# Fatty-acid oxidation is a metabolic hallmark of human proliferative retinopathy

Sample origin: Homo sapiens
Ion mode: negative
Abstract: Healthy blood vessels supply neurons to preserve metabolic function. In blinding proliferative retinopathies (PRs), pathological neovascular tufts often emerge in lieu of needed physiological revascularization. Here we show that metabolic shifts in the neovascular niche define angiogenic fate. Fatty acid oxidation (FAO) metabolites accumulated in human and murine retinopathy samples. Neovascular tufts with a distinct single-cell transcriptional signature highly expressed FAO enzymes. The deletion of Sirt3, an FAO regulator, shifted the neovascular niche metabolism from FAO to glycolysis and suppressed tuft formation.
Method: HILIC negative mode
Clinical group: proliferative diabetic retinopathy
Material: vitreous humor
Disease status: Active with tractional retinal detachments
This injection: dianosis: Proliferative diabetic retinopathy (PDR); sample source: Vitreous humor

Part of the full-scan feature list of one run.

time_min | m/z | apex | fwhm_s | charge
5.13 | 519.198 | 3.6e5 | 6 | 1
5.13 | 337.078 | 3.3e5 | 4 | -
5.13 | 71.014 | 2.4e5 | 3 | -
5.13 | 249.038 | 2.1e5 | 13 | -
5.14 | 287.043 | 4.3e5 | 13 | -
5.14 | 100.934 | 2.5e5 | 46 | -
5.15 | 173.958 | 1.6e6 | 22 | -
5.15 | 108.996 | 1.3e6 | 6 | -
5.15 | 76.970 | 1.2e6 | 4 | -
5.15 | 255.016 | 4.6e5 | 11 | -
5.15 | 155.947 | 3.8e5 | 43 | -
5.15 | 129.019 | 2.8e5 | 6 | -
5.15 | 175.051 | 2.3e5 | 3 | -
5.16 | 188.970 | 1.5e6 | 14 | -
5.16 | 135.030 | 9.9e5 | 22 | -
5.16 | 274.060 | 2.1e5 | 7 | -
5.16 | 488.287 | 1.6e5 | 4 | -
5.16 | 174.052 | 5.2e5 | 4 | 1
5.16 | 196.054 | 2.1e5 | 18 | -
5.16 | 175.037 | 2.0e5 | 5 | -
5.17 | 100.497 | 2.0e5 | 12 | -
5.18 | 198.990 | 1.9e5 | 11 | -
5.19 | 105.019 | 4.4e5 | 8 | -
5.19 | 174.013 | 3.4e5 | 33 | -
5.19 | 175.953 | 5.9e5 | 14 | -
5.19 | 115.004 | 3.6e5 | 3 | -
5.19 | 99.971 | 2.5e5 | 9 | -
5.19 | 177.949 | 2.5e5 | 8 | -
5.19 | 100.969 | 1.9e5 | 8 | -
5.19 | 141.012 | 5.3e5 | 2 | -
5.19 | 156.943 | 4.4e5 | 14 | -
5.20 | 78.966 | 5.1e5 | 13 | -
5.20 | 142.999 | 3.8e5 | 33 | -
5.20 | 178.945 | 3.4e5 | 7 | -
5.20 | 71.014 | 1.7e5 | 2 | -
5.20 | 204.971 | 1.6e5 | 10 | -
5.20 | 234.975 | 1.5e5 | 2 | -
5.21 | 110.992 | 4.4e5 | 14 | -
5.21 | 190.965 | 3.2e5 | 9 | -
5.21 | 115.040 | 4.0e5 | 28 | -
5.21 | 132.030 | 2.7e5 | 2 | -
5.22 | 156.997 | 1.0e6 | 14 | -
5.22 | 141.011 | 5.0e5 | 6 | 1
5.22 | 167.013 | 3.3e5 | 2 | -
5.22 | 212.065 | 3.3e5 | 31 | -
5.23 | 105.019 | 4.9e5 | 3 | -
5.23 | 146.046 | 3.3e5 | 5 | -
5.23 | 97.976 | 3.9e5 | 13 | -
5.23 | 116.929 | 2.1e5 | 16 | -
5.23 | 115.820 | 1.7e5 | 9 | -
5.24 | 191.020 | 3.4e5 | 40 | -
5.25 | 169.025 | 4.5e5 | 8 | -
5.25 | 108.996 | 1.3e6 | 4 | -
5.25 | 76.970 | 1.3e6 | 3 | -
5.26 | 189.003 | 7.7e5 | 6 | 1
5.26 | 132.030 | 7.4e5 | 3 | -
5.26 | 357.031 | 2.9e5 | 4 | -
5.26 | 168.018 | 1.1e6 | 8 | -
5.26 | 335.050 | 9.2e5 | 6 | 1
5.26 | 212.067 | 2.6e5 | 5 | -
5.27 | 249.024 | 8.0e5 | 6 | -
5.27 | 124.015 | 4.4e5 | 7 | -
5.28 | 271.006 | 6.3e5 | 5 | -
5.28 | 90.986 | 2.4e5 | 76 | -
5.28 | 182.032 | 2.2e5 | 7 | -
5.28 | 175.051 | 1.6e5 | 3 | -
5.30 | 127.001 | 1.2e6 | 5 | -
5.30 | 129.056 | 6.4e5 | 12 | -
5.30 | 129.019 | 2.6e5 | 13 | -
5.30 | 175.050 | 1.6e5 | 4 | -
5.31 | 76.970 | 1.2e6 | 3 | -
5.32 | 115.004 | 2.1e5 | 2 | -
5.33 | 127.001 | 1.1e6 | 7 | -
5.33 | 108.996 | 1.3e6 | 3 | -
5.33 | 423.123 | 1.2e6 | 8 | -
5.34 | 175.051 | 1.7e5 | 5 | -
5.35 | 76.970 | 1.3e6 | 5 | -
5.35 | 424.127 | 2.9e5 | 8 | -
5.36 | 299.081 | 2.4e5 | 18 | -
5.37 | 259.130 | 1.9e5 | 7 | -
5.37 | 141.012 | 4.4e5 | 9 | -
5.37 | 212.065 | 3.3e5 | 9 | -
5.37 | 175.035 | 1.8e5 | 7 | -
5.38 | 212.067 | 2.6e5 | 1 | -
5.38 | 115.004 | 1.9e5 | 6 | -
5.39 | 105.019 | 6.0e5 | 4 | -
5.40 | 175.050 | 1.7e5 | 9 | -
5.42 | 108.996 | 1.3e6 | 4 | -
5.42 | 98.972 | 8.5e5 | 2 | -
5.42 | 135.030 | 7.1e5 | 10 | 1
5.42 | 221.060 | 2.0e5 | 5 | -
5.42 | 175.051 | 1.9e5 | 10 | -
5.43 | 99.006 | 1.9e6 | 3 | -
5.43 | 76.970 | 1.3e6 | 6 | -
5.43 | 283.264 | 1.9e5 | 87 | -
5.43 | 127.001 | 1.1e6 | 2 | -
5.43 | 141.011 | 4.2e5 | 3 | 1
5.43 | 119.035 | 2.0e5 | 12 | -
5.44 | 175.036 | 1.8e5 | 5 | -
5.45 | 108.996 | 1.5e6 | 2 | -
5.45 | 105.019 | 6.5e5 | 3 | -
5.45 | 129.056 | 5.3e5 | 24 | -
5.47 | 119.017 | 5.4e5 | 2 | -
5.47 | 245.114 | 2.4e5 | 6 | -
5.47 | 115.004 | 1.6e5 | 1 | -
5.50 | 119.017 | 5.2e5 | 2 | -
5.51 | 108.996 | 1.3e6 | 2 | -
5.53 | 96.976 | 2.0e6 | 2 | -
5.53 | 119.017 | 4.9e5 | 4 | -
5.53 | 212.065 | 3.3e5 | 10 | -
5.53 | 127.001 | 1.1e6 | 7 | -
5.54 | 141.011 | 4.1e5 | 8 | -
5.55 | 108.996 | 1.2e6 | 4 | -
5.56 | 175.037 | 1.7e5 | 2 | -
5.58 | 135.030 | 6.7e5 | 8 | -
5.58 | 129.019 | 1.7e5 | 5 | -
5.58 | 175.051 | 1.7e5 | 5 | -
5.58 | 156.997 | 2.5e5 | 4 | -
5.59 | 141.011 | 3.6e5 | 6 | -
5.59 | 212.065 | 3.3e5 | 15 | -
5.60 | 105.019 | 7.2e5 | 9 | -
5.61 | 503.204 | 1.6e6 | 7 | -
5.61 | 175.050 | 1.6e5 | 7 | -
5.61 | 194.046 | 2.5e5 | 7 | -
5.62 | 504.207 | 4.5e5 | 7 | -
5.62 | 119.017 | 4.1e5 | 2 | -
5.65 | 99.006 | 1.5e6 | 5 | -
5.65 | 96.976 | 1.4e6 | 6 | -
5.65 | 127.001 | 1.0e6 | 5 | 1
5.65 | 119.017 | 4.5e5 | 2 | -
5.65 | 141.011 | 3.1e5 | 5 | -
5.65 | 274.104 | 2.2e5 | 5 | -
5.65 | 391.151 | 2.1e5 | 6 | -
5.66 | 142.020 | 2.0e6 | 8 | -
5.66 | 156.997 | 2.1e5 | 2 | -
5.66 | 175.051 | 1.9e5 | 13 | -
5.69 | 108.996 | 1.2e6 | 11 | -
5.69 | 529.250 | 3.5e5 | 6 | -
5.69 | 129.019 | 1.9e5 | 19 | -
5.69 | 253.031 | 2.3e5 | 5 | -
5.70 | 175.025 | 9.0e5 | 3 | -
5.71 | 71.014 | 1.6e5 | 3 | -
5.71 | 76.970 | 1.3e6 | 14 | -
5.71 | 96.976 | 1.3e6 | 2 | -
5.71 | 141.012 | 3.2e5 | 8 | -
5.72 | 99.006 | 1.5e6 | 3 | -
5.72 | 212.065 | 3.3e5 | 29 | -
5.72 | 141.012 | 3.1e5 | 9 | 1
5.73 | 127.001 | 8.3e5 | 2 | -
5.73 | 105.019 | 7.1e5 | 7 | -
5.73 | 135.030 | 5.8e5 | 6 | -
5.73 | 119.017 | 4.8e5 | 3 | -
5.74 | 175.051 | 1.8e5 | 1 | -
5.76 | 175.036 | 1.7e5 | 8 | -
5.77 | 142.020 | 1.9e6 | 10 | -
5.77 | 485.224 | 9.0e5 | 6 | 1
5.77 | 96.976 | 1.2e6 | 2 | -
5.78 | 175.025 | 7.5e5 | 22 | -
5.78 | 135.030 | 5.8e5 | 17 | -
5.78 | 242.108 | 2.0e5 | 6 | -
5.78 | 156.997 | 1.6e5 | 1 | -
5.79 | 519.198 | 2.6e5 | 9 | -
5.79 | 105.019 | 7.2e5 | 3 | -
5.81 | 175.051 | 1.9e5 | 10 | -
5.81 | 108.996 | 1.3e6 | 7 | -
5.81 | 96.976 | 1.2e6 | 9 | -
5.81 | 119.017 | 4.5e5 | 6 | -
5.82 | 127.001 | 7.6e5 | 1 | -
5.82 | 105.019 | 7.5e5 | 2 | -
5.83 | 141.011 | 2.9e5 | 10 | -
5.83 | 158.989 | 2.2e5 | 70 | -
5.84 | 127.001 | 7.9e5 | 4 | 1
5.84 | 212.086 | 3.5e5 | 87 | -
5.85 | 175.036 | 1.7e5 | 8 | -
5.86 | 220.095 | 3.0e5 | 6 | 2
5.87 | 76.970 | 1.4e6 | 9 | -
5.87 | 119.017 | 4.8e5 | 2 | -
5.87 | 441.198 | 1.7e6 | 5 | 1
5.87 | 175.035 | 1.7e5 | 14 | -
5.91 | 87.009 | 2.0e6 | 4 | -
5.91 | 175.050 | 1.6e5 | 8 | -
5.92 | 99.006 | 1.4e6 | 3 | -
5.92 | 108.996 | 1.2e6 | 2 | -
5.92 | 127.001 | 6.7e5 | 5 | -
5.93 | 105.019 | 7.6e5 | 2 | -
5.93 | 301.122 | 3.4e5 | 5 | 2
5.93 | 603.252 | 2.1e5 | 4 | 1
5.93 | 141.012 | 2.5e5 | 5 | -
5.95 | 171.041 | 1.9e5 | 4 | -
5.95 | 419.154 | 1.9e5 | 6 | -
5.95 | 175.051 | 1.7e5 | 7 | -
5.97 | 198.082 | 3.1e5 | 5 | -
5.97 | 398.175 | 4.4e5 | 6 | -
5.98 | 141.012 | 2.5e5 | 8 | -
5.98 | 105.019 | 7.2e5 | 3 | 1
5.99 | 175.037 | 1.8e5 | 4 | -
6.00 | 105.019 | 8.2e5 | 2 | -
6.00 | 142.020 | 1.6e6 | 10 | -
6.00 | 213.985 | 2.7e5 | 5 | -
6.01 | 119.017 | 4.7e5 | 11 | -
6.01 | 130.087 | 1.9e5 | 122 | -
6.01 | 254.961 | 4.8e5 | 181 | -
6.01 | 214.079 | 1.6e5 | 27 | -
6.02 | 108.996 | 1.2e6 | 9 | -
6.02 | 105.019 | 8.3e5 | 4 | 1
6.02 | 127.001 | 6.8e5 | 3 | -
6.03 | 129.019 | 1.6e5 | 8 | -
6.04 | 141.012 | 2.3e5 | 4 | 1
6.05 | 175.050 | 1.6e5 | 6 | -
6.06 | 175.036 | 1.8e5 | 7 | -
6.06 | 354.149 | 4.7e5 | 6 | 1
6.06 | 135.030 | 4.6e5 | 7 | -
6.06 | 375.128 | 2.0e5 | 6 | -
6.07 | 176.069 | 2.1e5 | 4 | -
6.07 | 212.066 | 3.3e5 | 24 | -
6.08 | 141.011 | 2.4e5 | 6 | -
6.08 | 127.001 | 6.0e5 | 6 | -
6.09 | 76.970 | 1.4e6 | 2 | -
6.09 | 105.019 | 8.1e5 | 3 | -
6.11 | 87.009 | 1.2e6 | 2 | -
6.12 | 175.050 | 1.7e5 | 15 | -
6.13 | 260.023 | 6.2e5 | 6 | -
6.13 | 282.005 | 2.1e5 | 5 | -
6.13 | 297.979 | 1.6e5 | 4 | -
6.14 | 309.119 | 1.5e6 | 6 | -
6.14 | 108.996 | 1.2e6 | 8 | -
6.15 | 76.970 | 1.4e6 | 5 | -
6.15 | 105.019 | 6.9e5 | 2 | -
6.15 | 519.198 | 4.8e5 | 10 | -
6.15 | 310.123 | 2.2e5 | 5 | 1
6.17 | 142.020 | 1.3e6 | 4 | -
6.17 | 120.012 | 6.8e5 | 6 | -
6.18 | 260.998 | 3.1e5 | 5 | 1
6.19 | 76.970 | 1.4e6 | 2 | -
6.19 | 151.985 | 1.9e5 | 5 | -
6.20 | 116.072 | 2.2e5 | 131 | -
6.20 | 76.970 | 1.3e6 | 3 | -
6.20 | 127.001 | 6.4e5 | 3 | -
6.21 | 108.996 | 1.2e6 | 2 | -
6.23 | 105.019 | 8.4e5 | 4 | -
6.23 | 141.011 | 2.2e5 | 5 | -
6.24 | 155.002 | 1.7e6 | 92 | -
6.24 | 175.035 | 1.8e5 | 12 | -
6.25 | 135.030 | 4.8e5 | 8 | -
6.26 | 142.020 | 1.3e6 | 5 | -
6.28 | 105.019 | 7.8e5 | 5 | 1
6.29 | 87.009 | 8.3e5 | 2 | -
6.29 | 141.011 | 2.2e5 | 4 | -
6.31 | 175.037 | 1.6e5 | 4 | -
6.32 | 135.030 | 4.2e5 | 4 | 1
6.32 | 371.110 | 2.5e5 | 6 | 1
6.32 | 141.012 | 2.1e5 | 8 | -
6.33 | 155.002 | 1.7e6 | 4 | -
6.33 | 99.006 | 1.0e6 | 7 | -
6.33 | 494.320 | 1.6e5 | 31 | -
6.34 | 116.929 | 3.9e5 | 41 | -
6.35 | 108.996 | 1.2e6 | 3 | -
6.35 | 270.935 | 1.5e5 | 58 | -
6.36 | 175.036 | 1.9e5 | 6 | -
6.36 | 119.017 | 4.5e5 | 23 | -
6.36 | 175.050 | 1.7e5 | 16 | -
6.37 | 291.102 | 1.8e5 | 83 | -
6.38 | 476.339 | 1.7e5 | 79 | -
6.38 | 525.343 | 1.7e5 | 60 | -
6.38 | 141.011 | 2.2e5 | 7 | -
6.39 | 105.019 | 7.8e5 | 4 | -
6.40 | 135.030 | 4.2e5 | 5 | -
6.41 | 175.036 | 1.7e5 | 8 | -
6.41 | 142.020 | 1.2e6 | 4 | -
6.44 | 265.093 | 5.1e5 | 5 | 1
6.44 | 113.023 | 3.8e5 | 1 | -
6.45 | 76.970 | 1.5e6 | 17 | -
6.46 | 105.019 | 8.6e5 | 5 | -
6.46 | 141.011 | 1.7e5 | 9 | -
6.48 | 115.004 | 1.7e5 | 1 | -
6.48 | 127.001 | 4.7e5 | 2 | -
6.48 | 358.060 | 3.4e5 | 6 | 1
6.49 | 194.906 | 4.1e5 | 76 | -
6.49 | 493.318 | 5.0e5 | 140 | -
6.50 | 467.302 | 2.2e5 | 106 | -
6.50 | 175.037 | 1.9e5 | 4 | -
6.50 | 89.024 | 2.0e6 | 4 | -
6.50 | 142.020 | 1.1e6 | 3 | -
6.51 | 155.002 | 1.9e6 | 9 | -
6.51 | 365.223 | 2.4e5 | 116 | -
6.52 | 105.019 | 8.1e5 | 1 | -
6.52 | 142.020 | 1.0e6 | 4 | -
6.53 | 175.051 | 1.8e5 | 13 | -
6.53 | 115.004 | 1.6e5 | 3 | -
6.54 | 135.030 | 4.2e5 | 6 | -
6.54 | 155.002 | 1.9e6 | 3 | -
6.54 | 76.970 | 1.5e6 | 3 | -
6.55 | 175.035 | 1.9e5 | 9 | -
6.55 | 172.950 | 1.5e5 | 6 | -
6.55 | 127.001 | 4.4e5 | 18 | -
6.57 | 105.019 | 8.5e5 | 5 | -
6.57 | 99.006 | 8.3e5 | 3 | -
6.57 | 296.038 | 4.9e5 | 5 | -
6.58 | 116.929 | 4.4e5 | 14 | -
6.58 | 463.307 | 1.6e5 | 112 | -
6.58 | 140.012 | 2.7e5 | 7 | -
6.59 | 76.970 | 1.5e6 | 2 | -
6.60 | 108.996 | 1.2e6 | 4 | -
6.60 | 142.020 | 1.0e6 | 5 | -
6.60 | 115.004 | 1.7e5 | 4 | -
6.62 | 115.004 | 1.8e5 | 3 | -
6.62 | 89.024 | 2.0e6 | 1 | -
6.62 | 155.002 | 1.8e6 | 2 | -
6.62 | 141.012 | 1.8e5 | 16 | -
6.62 | 172.950 | 1.8e5 | 9 | -
6.62 | 76.970 | 1.5e6 | 6 | -
6.62 | 95.980 | 3.6e5 | 91 | -
6.63 | 105.019 | 7.9e5 | 3 | -
6.63 | 108.996 | 9.7e5 | 1 | -
6.64 | 119.017 | 4.1e5 | 4 | -
6.65 | 142.021 | 8.5e5 | 1 | 1
6.66 | 99.006 | 8.3e5 | 2 | -
6.66 | 113.022 | 3.4e5 | 5 | -
6.66 | 172.952 | 1.7e5 | 5 | -
6.67 | 119.017 | 4.5e5 | 15 | -
6.67 | 116.929 | 4.2e5 | 11 | -
6.67 | 175.037 | 1.6e5 | 3 | -
6.67 | 175.050 | 1.6e5 | 19 | -
6.68 | 435.276 | 1.6e5 | 67 | 1
6.68 | 554.372 | 2.0e5 | 125 | -
6.69 | 99.006 | 7.4e5 | 1 | -
6.70 | 155.002 | 1.8e6 | 2 | -
6.70 | 212.065 | 3.6e5 | 50 | -
6.70 | 240.001 | 3.0e5 | 5 | -
6.70 | 172.950 | 2.0e5 | 5 | -
6.71 | 108.996 | 1.1e6 | 6 | -
6.71 | 175.035 | 1.9e5 | 11 | -
6.71 | 115.004 | 2.2e5 | 4 | -
6.72 | 105.019 | 8.7e5 | 3 | -
6.72 | 142.021 | 7.7e5 | 1 | -
6.73 | 99.006 | 8.0e5 | 6 | -
6.73 | 599.381 | 1.7e5 | 22 | -
6.75 | 175.036 | 1.9e5 | 3 | -
6.75 | 141.012 | 1.6e5 | 4 | -
6.75 | 136.007 | 2.2e5 | 6 | -
6.77 | 108.996 | 1.0e6 | 2 | -
6.78 | 116.929 | 4.1e5 | 26 | -
6.78 | 155.002 | 1.9e6 | 1 | -
6.79 | 172.951 | 1.7e5 | 9 | -
6.79 | 99.006 | 6.9e5 | 3 | -
6.80 | 175.051 | 1.7e5 | 23 | -
6.81 | 155.002 | 1.9e6 | 3 | -
6.82 | 108.996 | 9.5e5 | 3 | -
6.82 | 115.004 | 2.8e5 | 6 | -
6.83 | 172.964 | 1.7e5 | 12 | -
6.84 | 408.284 | 2.4e5 | 143 | -
6.84 | 76.970 | 1.5e6 | 9 | -
6.84 | 172.951 | 1.7e5 | 7 | -
6.85 | 155.002 | 1.8e6 | 1 | -
6.85 | 299.074 | 6.0e5 | 8 | 2
6.85 | 115.004 | 3.7e5 | 3 | -
6.85 | 175.035 | 1.7e5 | 18 | -
6.85 | 108.996 | 9.7e5 | 2 | -
6.85 | 127.001 | 3.9e5 | 9 | -
6.88 | 99.006 | 6.8e5 | 4 | -
6.89 | 258.062 | 2.6e5 | 5 | -
6.90 | 115.004 | 5.0e5 | 3 | -
6.90 | 217.108 | 1.2e6 | 5 | 1
6.93 | 105.019 | 8.3e5 | 5 | -
6.93 | 202.072 | 2.4e5 | 5 | -
6.93 | 224.023 | 2.2e5 | 5 | -
6.94 | 155.002 | 1.9e6 | 5 | -
6.94 | 108.996 | 1.1e6 | 5 | -
6.94 | 210.041 | 3.1e5 | 7 | -
6.94 | 198.023 | 2.0e5 | 5 | -
6.94 | 192.030 | 1.9e5 | 6 | -
6.94 | 172.950 | 1.8e5 | 7 | -
6.95 | 327.066 | 2.8e5 | 6 | -
6.96 | 248.060 | 2.4e5 | 5 | -
6.96 | 155.002 | 1.9e6 | 2 | -
6.96 | 115.004 | 6.6e5 | 2 | -
6.97 | 232.083 | 1.7e5 | 4 | -
6.98 | 325.097 | 3.3e5 | 5 | -
6.98 | 205.072 | 3.3e5 | 9 | 1
6.98 | 188.057 | 9.3e5 | 5 | 1
6.99 | 119.017 | 4.3e5 | 11 | -
6.99 | 189.077 | 2.6e5 | 9 | -
6.99 | 155.002 | 2.0e6 | 4 | -
6.99 | 115.004 | 8.4e5 | 1 | -
6.99 | 212.066 | 3.2e5 | 70 | -
6.99 | 230.067 | 2.6e5 | 5 | 1
6.99 | 172.951 | 1.9e5 | 5 | -
7.00 | 172.951 | 2.2e5 | 6 | -
7.00 | 175.036 | 1.9e5 | 13 | -
7.00 | 175.051 | 1.7e5 | 12 | -
7.04 | 108.996 | 1.1e6 | 1 | -
7.04 | 187.061 | 2.5e5 | 9 | -
7.04 | 243.160 | 2.0e5 | 8 | -
7.04 | 172.952 | 1.8e5 | 2 | -
7.05 | 145.051 | 3.8e5 | 2 | -
7.06 | 130.051 | 5.5e5 | 2 | -
7.06 | 88.040 | 2.1e5 | 6 | -
7.07 | 145.051 | 7.9e5 | 1 | -
7.07 | 197.082 | 3.8e5 | 5 | 1
7.07 | 156.030 | 1.7e5 | 6 | -
